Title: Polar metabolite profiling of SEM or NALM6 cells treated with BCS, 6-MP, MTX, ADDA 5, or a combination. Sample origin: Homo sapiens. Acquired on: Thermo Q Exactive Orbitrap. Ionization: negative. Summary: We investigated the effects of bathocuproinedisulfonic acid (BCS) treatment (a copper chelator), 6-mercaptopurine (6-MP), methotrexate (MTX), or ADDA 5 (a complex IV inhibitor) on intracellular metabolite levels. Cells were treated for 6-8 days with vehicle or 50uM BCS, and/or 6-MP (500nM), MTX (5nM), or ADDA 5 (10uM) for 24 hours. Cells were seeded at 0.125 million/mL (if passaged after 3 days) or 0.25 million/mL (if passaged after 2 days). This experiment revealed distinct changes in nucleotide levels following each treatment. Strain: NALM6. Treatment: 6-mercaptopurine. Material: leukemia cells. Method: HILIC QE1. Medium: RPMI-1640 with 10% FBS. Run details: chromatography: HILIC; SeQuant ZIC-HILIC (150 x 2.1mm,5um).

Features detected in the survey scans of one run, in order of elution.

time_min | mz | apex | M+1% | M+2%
7.51 | 269.880 | 7.8e5 | - | -
7.51 | 271.877 | 7.5e5 | - | -
7.51 | 237.062 | 7.4e5 | - | -
7.51 | 263.041 | 7.1e5 | - | -
7.51 | 260.993 | 7.0e5 | - | -
7.51 | 396.971 | 6.2e5 | - | -
7.51 | 248.973 | 5.6e5 | - | -
7.51 | 306.019 | 4.8e5 | - | -
7.51 | 477.070 | 4.7e5 | - | -
7.51 | 406.099 | 4.5e5 | - | -
7.51 | 356.040 | 4.5e5 | - | -
7.51 | 200.998 | 4.4e5 | - | -
7.54 | 234.062 | 4.6e5 | - | -
7.59 | 379.033 | 2.6e6 | 17 | -
7.59 | 351.038 | 1.3e6 | - | -
7.59 | 316.068 | 8.3e5 | - | -
7.59 | 367.033 | 8.1e5 | - | -
7.59 | 378.037 | 7.2e5 | - | -
7.59 | 245.972 | 4.8e5 | - | -
7.62 | 231.063 | 4.9e6 | 13 | -
7.62 | 208.986 | 4.2e6 | - | -
7.62 | 183.007 | 3.2e6 | - | -
7.62 | 215.033 | 2.7e6 | - | -
7.62 | 165.034 | 2.7e6 | - | -
7.62 | 141.031 | 2.6e6 | - | -
7.62 | 320.063 | 2.6e6 | - | -
7.62 | 195.051 | 2.5e6 | - | -
7.62 | 211.002 | 2.0e6 | - | -
7.62 | 118.051 | 1.8e6 | - | -
7.62 | 145.061 | 1.7e6 | - | -
7.62 | 286.003 | 1.5e6 | - | -
7.62 | 92.928 | 1.4e6 | - | -
7.62 | 185.004 | 1.3e6 | - | -
7.62 | 155.993 | 1.1e6 | - | -
7.62 | 348.058 | 1.0e6 | 19 | -
7.62 | 124.988 | 9.7e5 | - | -
7.62 | 439.149 | 8.3e5 | 27 | -
7.62 | 198.004 | 7.5e5 | - | -
7.62 | 321.047 | 7.0e5 | - | -
7.62 | 391.089 | 6.9e5 | - | -
7.62 | 94.925 | 6.8e5 | - | -
7.62 | 123.062 | 6.7e5 | - | -
7.62 | 423.091 | 6.5e5 | - | -
7.62 | 431.077 | 6.3e5 | 41 | -
7.62 | 130.062 | 6.2e5 | - | -
7.62 | 160.025 | 6.2e5 | - | -
7.62 | 154.981 | 6.0e5 | - | -
7.62 | 318.052 | 5.9e5 | - | -
7.62 | 171.030 | 5.7e5 | - | -
7.62 | 293.052 | 5.3e5 | - | -
7.62 | 269.044 | 4.6e5 | - | -
7.64 | 275.042 | 1.0e6 | 25 | -
7.65 | 99.009 | 6.6e6 | - | -
7.65 | 292.073 | 6.2e6 | 10 | 32
7.65 | 195.811 | 5.3e6 | - | -
7.65 | 383.048 | 5.1e6 | 15 | -
7.65 | 125.025 | 5.0e6 | 6 | -
7.65 | 215.056 | 4.4e6 | 14 | -
7.65 | 71.014 | 4.2e6 | - | -
7.65 | 233.067 | 4.0e6 | 8 | -
7.65 | 337.058 | 3.8e6 | - | -
7.65 | 98.967 | 3.8e6 | - | -
7.65 | 160.842 | 3.4e6 | - | -
7.65 | 85.030 | 3.4e6 | - | -
7.65 | 162.839 | 3.4e6 | - | -
7.65 | 145.026 | 3.3e6 | - | -
7.65 | 155.035 | 3.2e6 | - | -
7.65 | 199.805 | 3.1e6 | - | -
7.65 | 249.062 | 2.9e6 | 10 | -
7.65 | 231.051 | 2.8e6 | 11 | -
7.65 | 319.048 | 2.8e6 | - | -
7.65 | 335.044 | 2.8e6 | 9 | -
7.65 | 247.046 | 2.4e6 | 9 | -
7.65 | 562.954 | 2.1e6 | - | -
7.65 | 309.064 | 2.1e6 | - | -
7.65 | 382.966 | 2.1e6 | - | -
7.65 | 372.023 | 2.0e6 | - | -
7.65 | 307.031 | 1.9e6 | - | -
7.65 | 277.057 | 1.9e6 | - | -
7.65 | 179.020 | 1.9e6 | - | -
7.65 | 323.063 | 1.9e6 | - | -
7.65 | 305.052 | 1.9e6 | 15 | -
7.65 | 283.988 | 1.9e6 | - | -
7.65 | 365.993 | 1.9e6 | 14 | -
7.65 | 305.016 | 1.9e6 | 18 | -
7.65 | 235.046 | 1.8e6 | - | -
7.65 | 226.013 | 1.7e6 | - | -
7.65 | 484.020 | 1.7e6 | 30 | -
7.65 | 143.035 | 1.7e6 | - | -
7.65 | 357.068 | 1.6e6 | - | -
7.65 | 130.981 | 1.6e6 | - | -
7.65 | 506.982 | 1.4e6 | - | -
7.65 | 261.062 | 1.4e6 | 17 | -
7.65 | 210.983 | 1.4e6 | - | -
7.65 | 341.975 | 1.2e6 | - | -
7.65 | 371.047 | 1.2e6 | 31 | -
7.65 | 263.041 | 1.1e6 | - | -
7.65 | 331.089 | 1.1e6 | - | -
7.65 | 83.014 | 1.1e6 | - | -
7.65 | 230.067 | 1.1e6 | - | -
7.65 | 237.062 | 1.1e6 | - | -
7.65 | 273.073 | 1.0e6 | - | -
7.65 | 249.026 | 1.0e6 | - | -
7.65 | 144.968 | 1.0e6 | - | -
7.65 | 173.046 | 9.9e5 | - | -
7.65 | 229.977 | 9.8e5 | - | -
7.65 | 295.067 | 9.4e5 | - | -
7.65 | 325.042 | 9.3e5 | - | -
7.65 | 586.993 | 9.2e5 | 47 | -
7.65 | 145.033 | 9.2e5 | - | -
7.65 | 426.938 | 9.0e5 | - | -
7.65 | 132.868 | 8.8e5 | - | -
7.65 | 469.102 | 8.6e5 | - | -
7.65 | 276.988 | 8.1e5 | - | -
7.65 | 244.023 | 8.1e5 | - | -
7.65 | 396.971 | 7.8e5 | - | -
7.65 | 217.030 | 7.8e5 | - | -
7.65 | 271.877 | 7.0e5 | - | -
7.65 | 140.036 | 7.0e5 | - | -
7.65 | 224.996 | 7.0e5 | - | -
7.65 | 345.068 | 6.7e5 | - | -
7.65 | 281.052 | 6.6e5 | - | -
7.65 | 72.993 | 6.6e5 | - | -
7.65 | 174.013 | 6.5e5 | - | -
7.65 | 162.041 | 6.5e5 | - | -
7.65 | 354.058 | 6.4e5 | - | -
7.65 | 197.046 | 6.4e5 | - | -
7.65 | 319.031 | 6.3e5 | - | -
7.65 | 185.987 | 6.3e5 | - | -
7.65 | 274.057 | 6.3e5 | - | -
7.65 | 564.952 | 6.3e5 | - | -
7.65 | 185.046 | 6.3e5 | - | -
7.65 | 118.015 | 6.1e5 | - | -
7.65 | 405.069 | 6.0e5 | - | -
7.65 | 578.949 | 5.9e5 | - | -
7.65 | 269.880 | 5.8e5 | - | -
7.65 | 432.061 | 5.6e5 | - | -
7.65 | 375.086 | 5.5e5 | - | -
7.65 | 393.080 | 5.2e5 | - | -
7.65 | 633.024 | 5.0e5 | 8 | -
7.65 | 353.037 | 5.0e5 | - | -
7.65 | 259.046 | 4.8e5 | - | -
7.65 | 407.085 | 4.6e5 | - | -
7.65 | 219.051 | 4.6e5 | - | -
7.65 | 232.047 | 4.5e5 | - | -
7.70 | 311.063 | 3.6e6 | - | -
7.70 | 165.035 | 1.3e6 | - | -
7.70 | 422.144 | 7.4e5 | 7 | -
7.73 | 353.054 | 4.8e6 | 12 | -
7.73 | 139.985 | 2.4e6 | - | -
7.73 | 335.044 | 2.3e6 | 11 | -
7.73 | 372.023 | 2.0e6 | 18 | 2
7.73 | 233.067 | 1.9e6 | - | -
7.73 | 379.034 | 1.4e6 | 13 | -
7.73 | 364.992 | 1.3e6 | - | -
7.73 | 294.070 | 1.2e6 | - | -
7.73 | 352.058 | 1.2e6 | - | -
7.73 | 222.999 | 1.1e6 | - | -
7.73 | 349.998 | 9.8e5 | - | -
7.73 | 152.989 | 9.4e5 | - | -
7.73 | 451.091 | 9.1e5 | 12 | -
7.73 | 291.084 | 9.1e5 | - | -
7.73 | 351.038 | 8.9e5 | - | -
7.73 | 469.101 | 7.3e5 | - | -
7.73 | 336.063 | 6.8e5 | - | -
7.73 | 168.984 | 6.4e5 | - | -
7.73 | 137.025 | 6.2e5 | - | -
7.73 | 334.047 | 5.9e5 | - | -
7.73 | 578.949 | 5.8e5 | 7 | 5
7.73 | 123.020 | 5.8e5 | - | -
7.73 | 284.042 | 5.7e5 | - | -
7.73 | 367.033 | 5.6e5 | - | -
7.73 | 164.057 | 5.4e5 | - | -
7.73 | 153.019 | 5.2e5 | - | -
7.73 | 322.981 | 5.1e5 | - | -
7.73 | 380.065 | 5.0e5 | - | -
7.73 | 341.975 | 4.8e5 | - | -
7.73 | 246.063 | 4.6e5 | - | -
7.73 | 444.007 | 4.4e5 | - | -
7.76 | 291.073 | 2.0e6 | - | -
7.76 | 307.031 | 8.4e5 | - | -
7.76 | 334.077 | 6.8e5 | - | -
7.76 | 275.014 | 6.8e5 | - | -
7.76 | 293.176 | 5.9e5 | - | -
7.76 | 183.013 | 5.9e5 | - | -
7.76 | 280.973 | 5.9e5 | - | -
7.76 | 116.983 | 5.8e5 | - | -
7.76 | 293.052 | 5.1e5 | - | -
7.76 | 350.976 | 5.1e5 | - | -
7.76 | 251.078 | 5.1e5 | - | -
7.76 | 337.014 | 5.1e5 | - | -
7.76 | 252.034 | 4.7e5 | - | -
7.76 | 248.078 | 4.5e5 | - | -
7.78 | 88.988 | 2.1e6 | - | -
7.78 | 200.998 | 6.5e5 | - | -
7.78 | 171.041 | 4.8e5 | - | -
7.81 | 563.949 | 4.2e6 | 28 | 12
7.81 | 396.961 | 3.9e6 | - | -
7.81 | 383.986 | 3.3e6 | - | -
7.81 | 320.063 | 3.2e6 | 18 | 1
